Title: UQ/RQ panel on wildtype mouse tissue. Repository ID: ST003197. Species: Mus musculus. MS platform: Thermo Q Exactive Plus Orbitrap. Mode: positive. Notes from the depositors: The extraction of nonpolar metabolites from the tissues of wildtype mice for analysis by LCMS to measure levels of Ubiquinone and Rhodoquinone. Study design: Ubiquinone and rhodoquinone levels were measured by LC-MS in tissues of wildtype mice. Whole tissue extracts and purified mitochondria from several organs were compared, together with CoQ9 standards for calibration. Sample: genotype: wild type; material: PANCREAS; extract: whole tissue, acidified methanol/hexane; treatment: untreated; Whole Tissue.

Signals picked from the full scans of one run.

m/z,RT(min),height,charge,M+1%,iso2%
823.724,4.62,2.2e4,-,-,-
642.510,4.63,3.0e4,-,-,-
880.767,4.63,2.7e4,-,-,-
816.653,4.63,2.7e4,-,-,-
715.607,4.63,2.6e4,-,-,-
745.554,4.63,2.5e4,-,-,-
897.747,4.64,4.3e4,-,-,-
714.607,4.64,3.4e4,-,-,-
937.736,4.64,3.1e4,-,-,-
936.738,4.64,3.1e4,-,-,-
615.493,4.64,2.9e4,-,-,-
773.586,4.64,2.8e4,-,-,-
689.632,4.64,2.3e4,-,-,-
746.650,4.64,2.2e4,-,-,-
838.725,4.64,2.2e4,-,-,-
658.505,4.64,2.1e4,-,-,-
790.674,4.64,1.9e4,-,-,-
953.743,4.64,1.9e4,-,-,-
723.661,4.64,1.9e4,-,-,-
831.647,4.64,1.8e4,-,-,-
630.616,4.65,4.7e4,1,37,-
720.652,4.65,4.5e4,-,-,-
631.551,4.65,2.9e4,-,-,-
891.681,4.65,2.5e4,-,-,-
886.708,4.65,2.5e4,-,-,-
632.631,4.65,2.3e4,-,-,-
805.582,4.65,2.1e4,-,-,-
948.771,4.65,1.9e4,-,-,-
881.746,4.65,1.8e4,-,-,-
955.750,4.65,1.7e4,-,-,-
629.568,4.66,4.5e4,-,-,-
869.721,4.66,3.4e4,-,-,-
621.434,4.66,3.2e4,-,-,-
868.732,4.66,2.9e4,-,-,-
977.772,4.66,2.9e4,-,-,-
651.545,4.66,2.4e4,-,-,-
670.425,4.66,2.2e4,-,-,-
845.626,4.66,2.1e4,-,-,-
675.506,4.66,1.6e4,-,-,-
791.542,4.67,4.6e4,-,-,-
872.726,4.67,4.5e4,-,-,-
934.734,4.67,4.4e4,1,87,-
767.526,4.67,3.9e4,-,-,-
835.561,4.67,3.8e4,-,-,-
621.444,4.67,3.4e4,-,-,-
778.545,4.67,3.0e4,-,-,-
836.714,4.67,2.9e4,1,51,-
605.411,4.67,2.3e4,-,-,-
619.421,4.67,2.0e4,-,-,-
779.562,4.67,1.9e4,-,-,-
894.726,4.68,4.0e4,-,-,-
980.802,4.68,3.8e4,1,55,-
863.617,4.68,2.9e4,-,-,-
951.663,4.68,2.8e4,-,-,-
611.356,4.68,2.6e4,1,30,-
917.704,4.68,2.5e4,-,-,-
798.518,4.68,1.7e4,-,-,-
713.442,4.69,4.6e4,-,-,-
663.153,4.69,4.5e4,-,-,-
780.554,4.69,4.4e4,1,37,-
776.559,4.69,4.3e4,1,64,44
809.378,4.69,4.3e4,-,-,-
765.561,4.69,4.0e4,-,-,-
879.591,4.69,3.8e4,-,-,-
808.580,4.69,3.8e4,1,61,-
768.544,4.69,3.8e4,-,-,-
806.574,4.69,3.7e4,-,-,-
707.491,4.69,3.5e4,-,-,-
649.428,4.69,3.1e4,-,-,-
811.355,4.69,3.1e4,-,-,-
844.649,4.69,2.9e4,-,-,-
757.453,4.69,2.7e4,-,-,-
681.725,4.69,2.6e4,-,-,-
702.623,4.69,2.6e4,1,65,-
841.519,4.69,2.3e4,-,-,-
850.378,4.69,2.1e4,-,-,-
605.407,4.69,2.1e4,-,-,-
699.407,4.69,2.1e4,-,-,-
855.334,4.69,2.1e4,-,-,-
661.497,4.69,1.9e4,-,-,-
993.661,4.69,1.8e4,-,-,-
798.667,4.69,1.8e4,-,-,-
735.659,4.69,1.7e4,-,-,-
743.423,4.69,1.5e4,-,-,-
770.564,4.70,4.4e4,-,-,-
861.638,4.70,4.4e4,-,-,-
796.541,4.70,4.2e4,1,51,-
811.602,4.70,4.1e4,-,-,-
708.769,4.70,3.7e4,-,-,-
810.357,4.70,3.7e4,-,-,-
688.432,4.70,3.3e4,-,-,-
844.639,4.70,3.0e4,-,-,-
616.464,4.70,2.6e4,-,-,-
662.444,4.70,2.1e4,-,-,-
795.683,4.70,1.9e4,-,-,-
902.691,4.70,1.7e4,-,-,-
852.382,4.70,1.6e4,-,-,-
834.582,4.72,3.0e4,-,-,-
862.627,4.72,2.4e4,-,-,-
790.541,4.72,2.4e4,-,-,-
747.529,4.72,1.8e4,-,-,-
905.516,4.72,1.8e4,-,-,-
905.640,4.72,1.7e4,-,-,-
840.674,4.72,1.6e4,-,-,-
840.549,4.72,1.6e4,-,-,-
693.465,4.72,1.6e4,-,-,-
937.756,4.73,4.3e4,-,-,-
734.669,4.73,4.0e4,-,-,-
746.528,4.73,2.1e4,-,-,-
607.585,4.73,1.6e4,-,-,-
637.538,4.73,1.5e4,-,-,-
633.589,4.74,3.4e4,1,40,-
605.521,4.74,2.8e4,-,-,-
931.711,4.74,2.7e4,1,63,-
926.768,4.74,2.6e4,-,-,-
927.737,4.74,2.2e4,-,-,-
964.789,4.74,1.6e4,-,-,-
639.347,4.74,1.6e4,-,-,-
600.559,4.75,3.8e4,-,-,-
624.607,4.76,4.0e4,-,-,-
722.658,4.76,2.3e4,1,43,-
692.646,4.76,2.3e4,-,-,-
729.610,4.76,1.7e4,-,-,-
929.731,4.76,1.7e4,-,-,-
820.724,4.76,1.6e4,-,-,-
957.739,4.77,2.8e4,1,58,-
666.634,4.77,2.4e4,-,-,-
756.635,4.77,2.1e4,-,-,-
946.764,4.77,2.1e4,-,-,-
650.620,4.77,2.0e4,-,-,-
799.659,4.77,1.9e4,1,63,-
728.578,4.77,1.7e4,-,-,-
727.612,4.77,1.6e4,-,-,-
778.703,4.77,1.6e4,-,-,-
748.666,4.78,4.6e4,1,56,-
850.757,4.78,2.7e4,-,-,-
925.721,4.78,2.7e4,-,-,-
922.771,4.78,2.4e4,-,-,-
899.722,4.78,2.3e4,-,-,-
750.677,4.78,2.2e4,-,-,-
914.736,4.78,1.8e4,-,-,-
934.704,4.78,1.5e4,-,-,-
692.655,4.79,2.1e4,-,-,-
608.503,4.79,1.9e4,1,49,-
689.527,4.79,1.8e4,-,-,-
836.728,4.79,1.7e4,-,-,-
694.641,4.79,1.6e4,-,-,-
945.733,4.79,1.6e4,-,-,-
686.553,4.79,1.6e4,-,-,-
904.759,4.79,1.6e4,-,-,-
748.543,4.80,3.7e4,-,-,-
703.540,4.80,3.5e4,-,-,-
855.682,4.80,2.2e4,1,76,97
742.491,4.80,2.1e4,-,-,-
704.521,4.80,2.1e4,-,-,-
902.720,4.80,1.8e4,-,-,-
732.538,4.80,1.7e4,-,-,-
840.684,4.80,1.6e4,-,-,-
638.643,4.80,1.6e4,-,-,-
861.471,4.81,4.3e4,-,-,-
749.538,4.81,4.2e4,-,-,-
915.709,4.81,2.4e4,-,-,-
806.725,4.81,2.3e4,-,-,-
887.685,4.81,1.5e4,-,-,-
907.669,4.82,3.1e4,-,-,-
666.644,4.82,2.9e4,1,47,-
848.745,4.82,2.7e4,-,-,-
702.538,4.82,2.6e4,-,-,-
941.730,4.82,2.4e4,-,-,-
936.733,4.82,2.2e4,-,-,-
943.738,4.82,2.1e4,-,-,-
654.625,4.82,2.0e4,-,-,-
705.517,4.82,1.7e4,-,-,-
881.658,4.82,1.7e4,-,-,-
935.705,4.83,3.2e4,-,-,-
939.735,4.83,2.7e4,-,-,-
841.690,4.83,2.1e4,-,-,-
892.687,4.83,1.9e4,-,-,-
712.485,4.83,1.7e4,-,-,-
740.636,4.83,1.7e4,-,-,-
732.547,4.83,1.7e4,-,-,-
625.607,4.83,1.6e4,-,-,-
975.750,4.83,1.6e4,-,-,-
770.568,4.84,4.3e4,-,-,-
604.612,4.84,4.2e4,-,-,-
642.595,4.84,3.9e4,1,48,-
714.493,4.84,3.2e4,1,44,-
697.504,4.84,2.9e4,-,-,-
746.563,4.84,2.5e4,-,-,-
688.504,4.84,2.1e4,1,69,-
619.529,4.84,1.7e4,-,-,-
661.496,4.84,1.7e4,-,-,-
785.573,4.85,3.1e4,-,-,-
842.685,4.85,2.6e4,-,-,-
717.560,4.85,1.7e4,-,-,-
757.465,4.86,2.3e4,-,-,-
734.563,4.86,2.3e4,-,-,-
882.678,4.86,2.0e4,-,-,-
783.568,4.87,2.8e4,-,-,-
701.401,4.87,2.5e4,-,-,-
791.530,4.87,2.3e4,-,-,-
928.765,4.87,2.2e4,-,-,-
847.627,4.87,2.1e4,-,-,-
765.518,4.87,1.7e4,-,-,-
940.735,4.87,1.5e4,-,-,-
933.702,4.88,2.7e4,-,-,-
954.796,4.88,2.2e4,-,-,-
762.703,4.88,2.1e4,-,-,-
804.709,4.88,1.9e4,-,-,-
664.646,4.88,1.7e4,-,-,-
679.479,4.89,2.1e4,-,-,-
762.688,4.89,1.9e4,1,55,-
964.810,4.89,1.9e4,-,-,-
858.682,4.89,1.7e4,-,-,-
607.529,4.90,4.1e4,-,-,-
959.739,4.90,2.2e4,1,78,-
658.508,4.90,1.8e4,-,-,-
753.531,4.91,2.5e4,-,-,-
902.698,4.91,1.8e4,-,-,-
686.642,4.93,2.8e4,-,-,-
718.663,4.94,2.0e4,1,56,-
914.735,4.94,1.6e4,-,-,-
764.713,4.94,1.6e4,-,-,-
832.595,4.94,1.5e4,-,-,-
713.447,4.95,4.3e4,-,-,-
780.546,4.95,2.8e4,-,-,-
791.541,4.95,2.6e4,1,77,-
757.450,4.95,2.3e4,-,-,-
701.504,4.95,2.1e4,-,-,-
814.657,4.95,2.0e4,-,-,-
908.674,4.95,1.9e4,-,-,-
801.605,4.95,1.5e4,-,-,-
605.527,4.96,4.4e4,1,20,-
775.562,4.96,2.1e4,-,-,-
793.551,4.96,1.8e4,-,-,-
796.648,4.96,1.6e4,-,-,-
727.514,4.96,1.6e4,-,-,-
737.553,4.97,2.7e4,-,-,-
940.750,4.97,1.7e4,-,-,-
776.697,4.97,1.7e4,1,45,-
672.522,4.98,2.3e4,-,-,-
981.276,4.98,1.7e4,-,-,-
882.668,4.98,1.7e4,-,-,-
660.493,4.98,1.6e4,-,-,-
865.671,4.98,1.6e4,-,-,-
764.521,4.99,2.7e4,-,-,-
635.464,5.00,1.8e4,-,-,-
617.467,5.00,1.6e4,-,-,-
887.708,5.00,1.5e4,-,-,-
766.650,5.01,4.5e4,-,-,-
621.544,5.01,3.9e4,-,-,-
897.739,5.01,3.8e4,-,-,-
621.433,5.01,3.3e4,-,-,-
745.585,5.01,3.3e4,-,-,-
907.660,5.01,3.3e4,-,-,-
922.759,5.01,3.2e4,-,-,-
923.755,5.01,3.1e4,-,-,-
920.721,5.01,3.0e4,-,-,-
731.422,5.01,2.9e4,1,41,-
642.606,5.01,2.9e4,1,52,-
757.461,5.01,2.8e4,-,-,-
655.383,5.01,2.8e4,1,37,-
878.753,5.01,2.6e4,1,68,-
886.721,5.01,2.5e4,-,-,-
767.665,5.01,2.5e4,-,-,-
836.570,5.01,2.2e4,-,-,-
679.472,5.01,2.2e4,-,-,-
870.721,5.01,2.1e4,-,-,-
967.643,5.01,2.1e4,1,58,-
740.646,5.01,2.1e4,-,-,-
871.717,5.01,2.0e4,-,-,-
748.537,5.01,1.9e4,1,72,-
693.463,5.01,1.8e4,-,-,-
892.690,5.01,1.8e4,-,-,-
949.638,5.01,1.7e4,-,-,-
899.731,5.01,1.6e4,-,-,-
826.153,5.01,1.5e4,-,-,-
792.676,5.02,3.8e4,1,52,-
768.550,5.02,3.1e4,-,-,-
904.777,5.02,3.0e4,-,-,-
922.768,5.02,2.9e4,-,-,-
943.725,5.02,2.8e4,1,76,57
664.670,5.02,2.5e4,1,47,-
614.488,5.02,2.4e4,-,-,-
938.762,5.02,2.4e4,-,-,-
834.584,5.02,2.4e4,-,-,-
796.533,5.02,2.3e4,-,-,-
813.607,5.02,2.3e4,-,-,-
740.641,5.02,2.0e4,-,-,-
741.646,5.02,1.8e4,-,-,-
854.702,5.02,1.6e4,-,-,-
705.549,5.03,4.0e4,-,-,-
927.724,5.03,3.9e4,1,82,49
677.089,5.03,3.9e4,2,106,-
833.595,5.03,3.1e4,-,-,-
828.652,5.03,2.8e4,1,79,-
730.561,5.03,2.5e4,-,-,-
901.698,5.03,2.5e4,1,90,-
728.567,5.03,2.4e4,-,-,-
857.687,5.03,2.4e4,-,-,-
732.550,5.03,2.2e4,-,-,-
800.474,5.03,2.0e4,-,-,-
693.682,5.03,1.8e4,-,-,-
807.567,5.03,1.8e4,-,-,-
856.680,5.03,1.6e4,-,-,-
766.539,5.04,3.5e4,-,-,-
933.686,5.04,3.0e4,-,-,-
801.467,5.04,2.8e4,-,-,-
753.543,5.04,2.8e4,1,70,-
925.689,5.04,2.5e4,-,-,-
857.678,5.04,2.5e4,-,-,-
649.450,5.04,2.3e4,-,-,-
858.675,5.04,2.3e4,-,-,-
648.855,5.04,2.2e4,-,-,-
704.534,5.04,2.2e4,-,-,-
799.468,5.04,2.0e4,-,-,-
776.571,5.04,1.8e4,-,-,-
802.480,5.04,1.6e4,-,-,-
644.497,5.05,3.1e4,-,-,-
841.688,5.05,2.6e4,-,-,-
879.590,5.05,2.6e4,-,-,-
953.743,5.05,2.1e4,1,80,81
836.584,5.05,2.0e4,-,-,-
668.630,5.05,1.9e4,-,-,-
905.634,5.05,1.7e4,-,-,-
732.677,5.05,1.6e4,1,56,-
697.634,5.05,1.5e4,-,-,-
796.658,5.06,4.5e4,-,-,-
639.664,5.06,4.4e4,-,-,-
600.471,5.06,2.5e4,1,46,-
696.643,5.06,2.3e4,-,-,-
658.508,5.07,2.0e4,-,-,-
818.604,5.07,1.7e4,-,-,-
934.686,5.07,1.6e4,-,-,-
940.764,5.07,1.5e4,-,-,-
980.272,5.08,2.4e4,-,-,-
860.678,5.08,2.0e4,-,-,-
706.544,5.08,1.6e4,-,-,-
756.549,5.08,1.5e4,-,-,-
715.513,5.09,2.5e4,-,-,-
746.566,5.09,2.2e4,-,-,-
838.610,5.09,1.7e4,-,-,-
726.546,5.09,1.6e4,-,-,-
617.465,5.09,1.5e4,-,-,-
716.542,5.11,2.3e4,-,-,-
714.519,5.11,2.1e4,-,-,-
664.083,5.11,2.1e4,-,-,-
616.476,5.11,2.0e4,-,-,-
842.682,5.11,1.7e4,-,-,-
869.712,5.13,3.4e4,-,-,-
896.730,5.13,3.3e4,-,-,-
621.440,5.13,3.2e4,-,-,-
764.518,5.13,3.1e4,-,-,-
775.434,5.13,2.8e4,-,-,-
739.500,5.13,2.2e4,-,-,-
792.551,5.13,2.2e4,-,-,-
871.730,5.13,2.2e4,-,-,-
729.544,5.13,2.1e4,-,-,-
916.684,5.13,1.8e4,-,-,-
833.578,5.13,1.6e4,-,-,-
737.555,5.14,2.0e4,-,-,-
668.643,5.14,2.0e4,1,43,-
688.639,5.14,1.8e4,1,62,33
929.740,5.14,1.7e4,1,92,-
862.481,5.15,1.5e4,-,-,-
912.726,5.16,4.4e4,-,-,-
909.689,5.16,4.2e4,-,-,-
791.544,5.16,2.4e4,-,-,-
796.522,5.16,2.4e4,-,-,-
908.689,5.16,2.3e4,-,-,-
881.654,5.16,2.2e4,-,-,-
882.681,5.16,1.8e4,-,-,-
949.661,5.16,1.8e4,-,-,-
836.572,5.16,1.8e4,-,-,-
704.520,5.16,1.7e4,-,-,-
840.679,5.16,1.6e4,-,-,-
635.455,5.16,1.6e4,-,-,-
703.533,5.17,2.0e4,-,-,-
839.674,5.17,1.8e4,-,-,-
940.773,5.17,1.6e4,-,-,-
853.742,5.18,1.8e4,-,-,-
888.776,5.19,3.1e4,-,-,-
981.281,5.19,2.4e4,-,-,-
860.746,5.19,2.1e4,-,-,-
920.709,5.19,1.8e4,-,-,-
827.699,5.19,1.6e4,-,-,-
746.549,5.19,1.6e4,-,-,-
752.533,5.20,4.2e4,-,-,-
865.687,5.20,2.0e4,-,-,-
914.771,5.21,2.2e4,-,-,-
932.805,5.22,3.6e4,1,65,-
672.530,5.22,2.2e4,-,-,-
871.741,5.22,2.2e4,1,56,37
716.553,5.22,1.9e4,-,-,-
937.740,5.23,4.6e4,1,72,-
799.649,5.23,1.9e4,-,-,-
929.718,5.23,1.7e4,-,-,-
886.735,5.24,3.6e4,1,51,-
880.767,5.24,3.5e4,-,-,-
927.711,5.24,2.3e4,-,-,-
